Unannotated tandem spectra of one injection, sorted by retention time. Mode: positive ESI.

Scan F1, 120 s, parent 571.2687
185.057 21
187.107 100
227.100 20
240.098 16
258.107 17
268.092 49
286.102 25
339.164 24
360.139 19
428.211 17

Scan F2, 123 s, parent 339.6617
110.069 24
180.077 31
189.078 27
190.059 30
193.068 23
218.058 20
235.081 100
236.086 24
304.105 32
322.116 23

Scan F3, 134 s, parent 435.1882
143.037 100
153.022 45
161.048 34
171.033 57
189.043 68
207.053 29
225.062 37
229.110 34
275.116 49
293.126 32

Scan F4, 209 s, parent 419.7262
127.087 16
155.081 100
183.149 56
213.086 35
217.133 60
230.113 77
240.170 23
245.129 34
252.134 37
337.223 33

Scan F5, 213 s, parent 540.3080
155.118 13
183.112 15
183.149 15
195.113 10
200.139 48
215.101 13
215.139 100
216.141 13
308.197 16
409.244 11

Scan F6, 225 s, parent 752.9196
155.081 19
215.138 100
226.118 25
229.154 55
244.127 19
326.207 21
340.160 43
453.243 22
638.347 19
653.359 21

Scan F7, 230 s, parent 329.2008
120.081 48
169.134 26
171.149 100
172.152 17
195.115 14
197.129 23
198.132 15
199.143 82
200.150 17
263.138 30

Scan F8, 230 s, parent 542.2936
153.104 16
183.148 15
185.164 20
197.126 22
215.139 100
216.140 17
229.155 18
282.158 32
298.173 25
524.283 28

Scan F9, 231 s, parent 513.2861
120.081 47
171.149 29
195.113 17
209.092 13
217.133 34
245.115 100
342.180 45
427.268 18
455.264 34
472.289 13

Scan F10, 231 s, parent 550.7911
136.076 37
155.081 33
183.149 33
213.087 21
217.133 28
230.113 100
235.144 24
252.134 22
337.223 40
365.217 28

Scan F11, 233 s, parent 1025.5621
455.263 17
583.322 42
584.320 16
653.394 9
781.454 49
782.460 15
827.427 100
828.430 56
829.438 14
1025.565 70

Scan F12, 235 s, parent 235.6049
91.054 12
122.071 11
130.063 11
140.048 21
167.060 100
168.069 12
185.068 51
186.076 15
208.076 12
212.081 13

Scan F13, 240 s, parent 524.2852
168.139 41
169.075 43
181.096 51
215.138 100
225.137 51
229.153 39
266.128 35
282.160 46
310.154 71
395.227 41

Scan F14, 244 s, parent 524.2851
169.075 70
181.097 53
215.139 96
225.138 60
266.129 35
282.160 84
310.154 100
311.156 30
395.227 51
411.200 51

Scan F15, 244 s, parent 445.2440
127.085 18
136.076 100
155.079 44
217.133 55
229.155 55
235.145 32
245.129 22
286.174 28
383.227 23
399.199 17

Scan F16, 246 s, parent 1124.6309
342.181 17
344.181 14
455.267 16
583.319 41
584.327 17
781.456 47
782.458 20
926.495 100
927.498 47
1124.629 73

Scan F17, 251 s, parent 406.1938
86.094 16
116.067 17
156.078 15
165.066 29
176.114 17
193.060 34
199.085 23
220.112 18
307.126 100
406.194 66

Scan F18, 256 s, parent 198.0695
95.084 13
124.111 16
154.066 45
155.073 34
169.076 29
170.086 30
173.030 17
181.078 100
182.083 73
186.034 13

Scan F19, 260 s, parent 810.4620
126.053 7
200.137 9
263.139 39
264.142 14
326.203 6
360.191 100
361.193 26
620.335 6
638.345 7
639.349 7

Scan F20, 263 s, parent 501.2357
128.108 20
154.067 8
172.079 5
199.089 16
213.104 13
284.179 16
308.179 8
326.188 100
327.192 19
328.188 5

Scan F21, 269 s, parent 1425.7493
326.212 6
713.862 8
873.471 11
1221.242 7
1340.653 16
1341.625 11
1341.693 15
1408.727 7
1409.736 10
1425.748 100

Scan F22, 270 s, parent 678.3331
116.072 16
183.149 52
211.144 53
229.153 15
258.062 16
325.140 100
326.143 15
326.207 24
353.135 54
354.138 18

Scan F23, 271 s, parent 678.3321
116.071 11
183.148 84
211.143 56
258.062 18
325.139 100
326.143 24
326.208 25
353.134 52
354.137 11
450.187 13

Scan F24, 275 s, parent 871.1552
173.127 20
199.105 24
227.101 34
245.127 25
342.180 34
344.181 100
453.236 24
455.268 30
583.326 61
653.364 26

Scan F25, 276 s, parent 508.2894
110.071 9
229.154 11
252.149 100
253.154 17
266.165 7
281.147 22
283.129 8
365.229 26
411.236 11
508.287 43

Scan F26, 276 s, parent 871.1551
199.106 37
227.103 35
229.114 33
340.158 45
344.178 100
453.241 43
455.266 38
583.321 63
638.343 54
653.359 40

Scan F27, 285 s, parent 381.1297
81.070 10
86.096 16
144.041 13
165.076 10
244.161 12
251.127 12
301.032 10
313.199 14
363.140 11
381.131 100

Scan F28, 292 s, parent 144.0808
90.047 21
91.054 53
115.055 100
116.058 31
117.058 79
118.060 25
127.053 27
128.053 19
142.062 35
144.079 76

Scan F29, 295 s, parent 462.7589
110.071 100
129.064 23
144.065 32
155.092 31
179.090 24
197.101 30
225.095 36
266.211 45
271.138 28
353.155 39

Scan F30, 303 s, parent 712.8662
129.103 15
159.092 25
189.087 17
265.137 24
281.130 16
283.146 100
285.158 25
311.141 34
311.181 17
312.150 15

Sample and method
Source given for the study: environmental samples
Mass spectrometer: maXis
Preparation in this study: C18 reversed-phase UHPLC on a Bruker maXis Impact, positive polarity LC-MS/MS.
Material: bacterial isolate
Setting: cave
Study: Cave Bacteria Metabolic Profiling
